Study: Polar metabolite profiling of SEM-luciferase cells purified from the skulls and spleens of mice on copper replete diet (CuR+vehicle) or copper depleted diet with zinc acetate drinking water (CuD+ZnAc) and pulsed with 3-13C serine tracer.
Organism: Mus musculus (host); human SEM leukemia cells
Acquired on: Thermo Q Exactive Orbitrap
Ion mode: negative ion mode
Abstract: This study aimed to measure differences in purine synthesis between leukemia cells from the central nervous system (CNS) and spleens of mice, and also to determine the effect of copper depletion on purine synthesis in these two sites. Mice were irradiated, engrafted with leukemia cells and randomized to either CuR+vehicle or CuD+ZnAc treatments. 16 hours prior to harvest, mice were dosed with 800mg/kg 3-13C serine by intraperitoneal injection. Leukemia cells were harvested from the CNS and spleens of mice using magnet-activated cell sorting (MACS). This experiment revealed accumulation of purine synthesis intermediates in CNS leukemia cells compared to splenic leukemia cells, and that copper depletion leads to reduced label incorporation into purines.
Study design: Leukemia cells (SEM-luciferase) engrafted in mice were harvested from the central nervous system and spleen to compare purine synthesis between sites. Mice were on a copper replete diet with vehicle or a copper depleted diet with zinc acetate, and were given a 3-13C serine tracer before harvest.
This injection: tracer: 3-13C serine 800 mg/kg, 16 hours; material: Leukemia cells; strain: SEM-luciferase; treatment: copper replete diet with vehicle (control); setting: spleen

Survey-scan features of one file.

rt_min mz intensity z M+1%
1.28 139.004 6.9e4 - -
1.29 248.582 8.9e4 - -
1.29 94.030 6.8e4 - -
1.29 229.072 6.2e4 - -
1.31 160.950 8.8e4 - -
1.31 141.938 6.9e4 - -
1.31 311.188 6.5e4 - -
1.33 171.961 1.5e5 - -
1.33 229.995 6.9e4 - -
1.35 125.900 2.2e5 - -
1.35 118.005 1.1e5 - -
1.35 367.008 7.0e4 - -
1.35 168.031 6.9e4 - -
1.35 190.036 6.7e4 - -
1.35 301.203 6.5e4 - -
1.35 139.999 6.3e4 - -
1.37 100.986 2.2e6 - -
1.37 162.961 1.5e6 - -
1.37 122.968 1.0e6 - -
1.37 80.012 7.8e5 - -
1.37 188.940 5.6e5 - -
1.37 140.979 3.6e5 - -
1.37 204.914 3.0e5 - -
1.37 184.968 2.9e5 - -
1.37 114.936 2.8e5 - -
1.37 194.940 1.2e5 - -
1.37 366.988 1.1e5 - -
1.37 94.984 1.0e5 - -
1.37 325.205 7.7e4 - -
1.37 320.897 7.4e4 - -
1.37 277.926 7.3e4 - -
1.37 98.949 6.6e4 - -
1.37 263.130 6.4e4 - -
1.37 258.172 6.2e4 - -
1.39 200.174 9.4e4 - -
1.39 217.109 6.8e4 - -
1.39 156.067 6.7e4 - -
1.41 350.871 1.1e5 - -
1.41 298.248 6.2e4 - -
1.43 177.056 6.1e4 - -
1.45 239.130 8.7e4 - -
1.45 139.015 7.5e4 - -
1.47 243.161 1.1e5 - -
1.47 150.020 9.5e4 - -
1.47 395.153 9.4e4 - -
1.47 325.202 6.8e4 - -
1.47 474.287 6.7e4 - -
1.47 283.138 6.4e4 - -
1.49 119.025 1.3e5 - -
1.49 311.188 7.7e4 - -
1.49 351.162 6.2e4 - -
1.51 100.004 1.1e5 - -
1.51 111.057 9.7e4 - -
1.51 269.959 8.0e4 - -
1.53 135.971 2.5e5 - -
1.53 244.906 1.8e5 - -
1.53 145.984 1.6e5 - -
1.53 94.978 1.0e5 - -
1.53 220.937 8.2e4 - -
1.53 130.023 7.3e4 - -
1.53 208.016 6.2e4 - -
1.55 132.057 1.7e6 - -
1.55 107.037 1.6e6 - -
1.55 163.063 9.4e5 - -
1.55 145.052 9.0e5 - -
1.55 171.068 8.6e5 - -
1.55 121.052 8.0e5 - -
1.55 148.052 8.0e5 - -
1.55 134.036 6.6e5 - -
1.55 159.068 6.1e5 - -
1.55 175.063 5.8e5 - -
1.55 133.052 5.4e5 - -
1.55 157.052 5.2e5 - -
1.55 136.052 5.2e5 - -
1.55 120.057 4.7e5 - -
1.55 122.036 4.6e5 - -
1.55 202.074 4.0e5 - -
1.55 130.041 4.0e5 - -
1.55 147.068 3.9e5 - -
1.55 173.083 3.4e5 - -
1.55 150.068 3.3e5 - -
1.55 187.062 3.2e5 - -
1.55 162.068 3.0e5 - -
1.55 198.079 2.9e5 - -
1.55 105.046 2.7e5 - -
1.55 201.078 2.7e5 - -
1.55 123.057 2.6e5 - -
1.55 161.047 2.3e5 - -
1.55 125.036 2.0e5 - -
1.55 121.041 2.0e5 - -
1.55 184.063 1.9e5 - -
1.55 95.025 1.9e5 - -
1.55 138.068 1.7e5 - -
1.55 82.041 1.7e5 - -
1.55 82.030 1.6e5 - -
1.55 97.041 1.5e5 - -
1.55 92.026 1.5e5 - -
1.55 213.013 1.2e5 - -
1.55 226.109 1.0e5 - -
1.55 197.083 9.4e4 - -
1.55 185.046 9.0e4 - -
1.55 229.109 8.4e4 - -
1.55 128.010 8.0e4 - -
1.55 209.003 7.9e4 - -
1.55 182.965 7.2e4 - -
1.57 351.013 2.7e5 - -
1.57 185.119 1.4e5 - -
1.57 334.313 8.1e4 - -
1.57 206.047 8.1e4 - -
1.57 255.125 6.7e4 - -
1.59 206.950 1.4e5 - -
1.59 113.061 6.7e4 - -
1.63 295.886 1.9e5 - -
1.63 211.098 1.0e5 - -
1.65 226.997 2.6e5 - -
1.65 213.150 1.1e5 - -
1.65 856.518 1.1e5 - -
1.66 332.175 5.2e5 2 35
1.66 839.571 2.7e5 - -
1.66 908.542 2.5e5 - -
1.66 173.010 2.5e5 - -
1.66 808.517 2.4e5 - -
1.66 784.518 2.3e5 - -
1.66 169.099 1.4e5 - -
1.66 257.140 9.8e4 - -
1.68 834.534 1.5e6 1 65
1.68 484.307 1.2e6 - -
1.68 747.523 9.5e5 - -
1.68 883.540 8.1e5 1 55
1.68 465.306 6.7e5 1 35
1.68 293.140 3.7e5 - -
1.68 392.762 2.8e5 - -
1.68 98.398 2.6e5 - -
1.68 143.072 1.9e5 - -
1.68 297.884 1.5e5 - -
1.68 342.200 1.4e5 - -
1.68 461.250 1.4e5 - -
1.68 797.538 1.4e5 - -
1.68 462.258 1.4e5 - -
1.68 814.559 1.3e5 - -
1.68 230.011 1.2e5 - -
1.68 183.103 1.0e5 - -
1.70 654.306 3.1e6 1 28
1.70 788.552 2.9e6 1 54
1.70 786.536 2.4e6 1 59
1.70 810.535 1.6e6 1 58
1.70 748.532 7.9e5 - -
1.70 859.541 5.7e5 1 46
1.70 775.555 4.3e5 - -
1.70 773.540 4.3e5 - -
1.70 774.546 3.9e5 - -
1.70 456.275 2.2e5 - -
1.70 724.490 1.8e5 - -
1.70 772.530 1.7e5 - -
1.72 861.557 1.3e6 1 53
1.72 266.152 3.5e5 - -
1.72 746.516 2.8e5 - -
1.72 858.529 2.2e5 - -
1.72 139.976 2.1e5 - -
1.74 80.965 2.3e6 - -
1.74 750.551 1.2e6 - -
1.74 764.530 9.8e5 1 50
1.74 85.004 8.2e5 - -
1.74 743.546 7.6e5 - -
1.74 740.527 7.0e5 - -
1.74 741.531 5.5e5 - -
1.74 534.304 3.9e5 - -
1.74 723.521 3.3e5 - -
1.74 760.520 2.8e5 - -
1.74 250.146 2.2e5 - -
1.74 98.396 2.2e5 - -
1.74 314.169 1.8e5 - -
1.74 116.935 1.7e5 - -
1.76 281.249 1.4e6 1 30
1.76 473.284 8.0e5 1 39
1.76 790.551 6.8e5 1 36
1.76 279.234 6.5e5 - -
1.76 626.274 5.9e5 - -
1.76 483.259 5.0e5 - -
1.76 615.027 3.2e5 - -
1.76 726.547 3.0e5 - -
1.76 164.018 2.6e5 - -
1.76 309.154 2.0e5 - -
1.76 295.138 2.0e5 - -
1.78 820.576 2.7e6 - -
1.78 766.545 2.3e6 1 57
1.78 846.594 2.1e6 1 55
1.78 818.561 2.0e6 1 44
1.78 871.596 1.0e6 - -
1.78 241.218 9.1e5 - -
1.78 735.177 6.8e5 - -
1.78 341.197 6.0e5 - -
1.78 369.981 5.4e5 - -
1.78 422.765 5.0e5 - -
1.78 778.582 4.8e5 - -
1.78 214.001 4.6e5 - -
1.78 378.810 4.0e5 - -
1.78 341.061 4.0e5 - -
1.78 144.976 3.5e5 - -
1.78 337.313 3.1e5 - -
1.78 404.762 2.3e5 - -
1.78 422.231 2.3e5 - -
1.78 328.185 2.2e5 - -
1.78 125.901 2.1e5 - -
1.78 94.982 2.1e5 - -
1.78 816.544 1.8e5 - -
1.80 844.578 2.0e6 - -
1.80 335.010 1.9e6 1 23
1.80 742.544 1.2e6 - -
1.80 843.566 1.1e6 - -
1.80 868.577 1.1e6 - -
1.80 447.135 8.6e5 - -
1.80 866.561 8.2e5 1 56
1.80 269.249 7.5e5 - -
1.80 312.292 7.3e5 - -
1.80 744.557 5.7e5 - -
1.80 393.770 5.4e5 - -
1.80 268.984 5.1e5 - -
1.80 434.310 5.1e5 - -
1.80 894.592 3.8e5 - -
1.80 114.936 3.0e5 - -
1.80 485.310 2.9e5 - -
1.80 317.144 2.7e5 - -
1.80 311.297 2.7e5 - -
1.80 776.562 2.7e5 - -
1.82 722.517 7.5e5 - -
1.82 257.240 5.5e5 - -
1.82 182.029 3.4e5 - -
1.82 187.098 3.2e5 - -
1.82 792.552 2.7e5 - -
1.82 328.287 2.4e5 - -
1.84 482.256 2.6e6 2 49
1.84 870.593 1.7e6 - -
1.84 310.175 1.4e6 - -
1.84 365.990 1.1e6 - -
1.84 297.244 9.6e5 - -
1.84 83.025 8.9e5 - -
1.84 470.255 7.5e5 - -
1.84 838.566 5.6e5 - -
1.84 295.156 5.1e5 - -
1.84 738.512 4.9e5 - -
1.84 122.025 4.9e5 - -
1.84 421.228 4.7e5 - -
1.84 153.990 4.6e5 - -
1.84 762.514 4.0e5 - -
1.84 749.194 4.0e5 - -
1.84 321.002 3.2e5 - -
1.84 115.040 2.6e5 - -
1.86 842.563 1.9e6 - -
1.86 798.254 1.0e6 - -
1.86 226.009 7.9e5 - -
1.86 226.029 6.9e5 - -
1.86 426.989 6.6e5 - -
1.86 277.145 4.3e5 - -
1.86 236.106 4.2e5 - -
1.86 392.763 3.3e5 - -
1.86 258.986 2.8e5 - -
1.88 485.993 3.1e6 - -
1.88 180.013 2.2e6 - -
1.88 423.022 1.4e6 - -
1.88 427.000 1.3e6 - -
1.88 259.985 1.2e6 - -
1.88 821.580 1.1e6 - -
1.88 277.181 9.3e5 - -
1.88 763.567 9.3e5 - -
1.88 751.554 6.7e5 - -
1.88 279.161 6.1e5 - -
1.88 94.113 5.4e5 - -
1.88 166.958 5.4e5 - -
1.88 91.717 4.8e5 - -
1.88 199.983 4.8e5 - -
1.88 487.989 3.9e5 - -
1.88 229.959 3.8e5 - -
1.88 229.181 3.8e5 - -
1.88 571.168 3.7e5 - -
1.88 255.197 3.4e5 - -
1.88 337.185 2.6e5 - -
1.89 265.149 1.7e6 - -
1.89 416.948 1.6e6 - -
1.89 260.993 1.5e6 - -
1.89 138.002 9.3e5 - -
1.89 269.132 9.1e5 - -
1.89 410.979 8.7e5 - -
1.89 538.155 8.1e5 - -
1.89 168.967 8.0e5 - -
1.89 105.751 7.9e5 - -
1.89 305.019 7.2e5 - -
1.89 94.753 6.3e5 - -
1.89 171.067 5.7e5 - -
1.89 154.997 5.4e5 - -
1.89 575.997 4.9e5 - -
1.89 257.213 4.8e5 - -
1.89 303.234 4.2e5 - -
1.89 193.160 4.0e5 - -
1.89 323.170 4.0e5 - -
1.89 749.536 3.6e5 - -
1.89 269.123 2.4e5 - -
1.91 248.080 1.8e6 2 28
1.91 251.096 1.6e6 - -
1.91 224.003 1.5e6 - -
1.91 269.213 1.3e6 - -
1.91 123.999 1.3e6 - -
1.91 271.228 1.1e6 - -
1.91 457.977 9.0e5 - -
1.91 227.166 6.8e5 - -
1.91 273.478 6.8e5 - -
1.91 290.991 6.7e5 - -
1.91 422.763 6.4e5 - -
1.91 794.560 5.7e5 - -
1.91 799.257 5.7e5 - -
1.91 316.012 5.6e5 - -
1.91 421.038 5.1e5 - -
1.91 123.015 5.0e5 - -
1.91 373.993 4.5e5 - -
1.91 150.015 4.1e5 - -
1.91 325.169 3.5e5 - -
1.91 252.482 3.4e5 - -
1.91 94.226 3.4e5 - -
1.91 170.119 3.1e5 - -
1.93 275.980 2.8e6 - -
1.93 391.025 1.9e6 1 20
1.93 350.985 1.9e6 - -
1.93 185.969 1.2e6 - -
1.93 239.129 1.1e6 - -
1.93 350.017 1.1e6 - -
1.93 458.971 1.0e6 1 29
1.93 845.581 8.8e5 - -
1.93 241.073 7.9e5 - -
1.93 363.979 7.3e5 - -
1.93 94.114 7.2e5 - -
1.93 337.014 7.2e5 - -
1.93 388.062 6.9e5 - -
1.93 486.996 6.7e5 - -
1.93 394.008 6.5e5 - -
1.93 334.002 6.4e5 - -
1.93 351.005 6.3e5 - -
1.93 332.975 6.3e5 - -
1.93 878.979 5.7e5 - -
1.93 214.000 5.1e5 - -
1.93 243.197 4.9e5 - -
1.93 325.167 4.9e5 - -
1.93 241.181 4.8e5 - -
1.93 815.033 4.7e5 - -
1.93 237.077 4.6e5 - -
1.93 849.611 4.0e5 - -
1.93 892.575 3.9e5 - -
1.93 94.225 3.3e5 - -
1.93 327.219 3.3e5 - -
1.93 277.976 3.1e5 - -
1.93 499.102 3.1e5 - -
1.93 227.998 3.0e5 - -
1.93 338.108 2.9e5 - -
1.93 318.998 2.9e5 - -
1.95 422.974 3.0e6 - -
1.95 276.988 2.6e6 1 16
1.95 80.965 2.3e6 - -
1.95 456.941 1.1e6 - -
1.95 422.959 1.1e6 - -
1.95 226.007 1.0e6 - -
1.95 249.150 9.6e5 - -
1.95 366.982 9.2e5 - -
1.95 378.975 9.0e5 - -
1.95 868.988 7.0e5 - -
1.95 221.155 6.7e5 - -
1.95 269.140 6.6e5 - -
1.95 869.580 6.2e5 - -
1.95 551.957 6.2e5 - -
1.95 319.229 6.1e5 - -
1.95 227.017 5.8e5 - -
1.95 230.995 4.7e5 - -
1.95 253.218 4.4e5 - -
1.95 299.260 4.3e5 - -
1.95 832.989 4.0e5 - -
1.95 225.011 3.9e5 - -
1.95 161.010 3.9e5 - -
1.95 333.208 3.6e5 - -
1.95 284.260 3.3e5 - -
1.95 267.161 3.2e5 - -
1.95 289.981 3.1e5 - -
1.95 792.548 3.0e5 - -
1.95 213.982 2.4e5 - -
1.97 456.975 2.2e6 - -
1.97 420.034 2.1e6 - -
1.97 349.978 1.7e6 - -
1.97 503.974 1.1e6 - -
1.97 639.902 8.8e5 - -
1.97 382.999 7.2e5 - -
1.97 179.018 6.6e5 - -
1.97 851.005 5.6e5 - -
1.97 505.971 5.3e5 - -
1.97 223.135 5.2e5 - -
1.97 108.004 5.1e5 - -
1.97 423.234 5.0e5 - -
1.97 183.012 4.7e5 - -
1.97 274.477 4.0e5 - -
1.97 299.150 4.0e5 - -
1.97 872.603 4.0e5 - -
1.97 490.375 3.4e5 - -
1.97 123.057 3.1e5 - -
1.97 682.016 3.0e5 - -
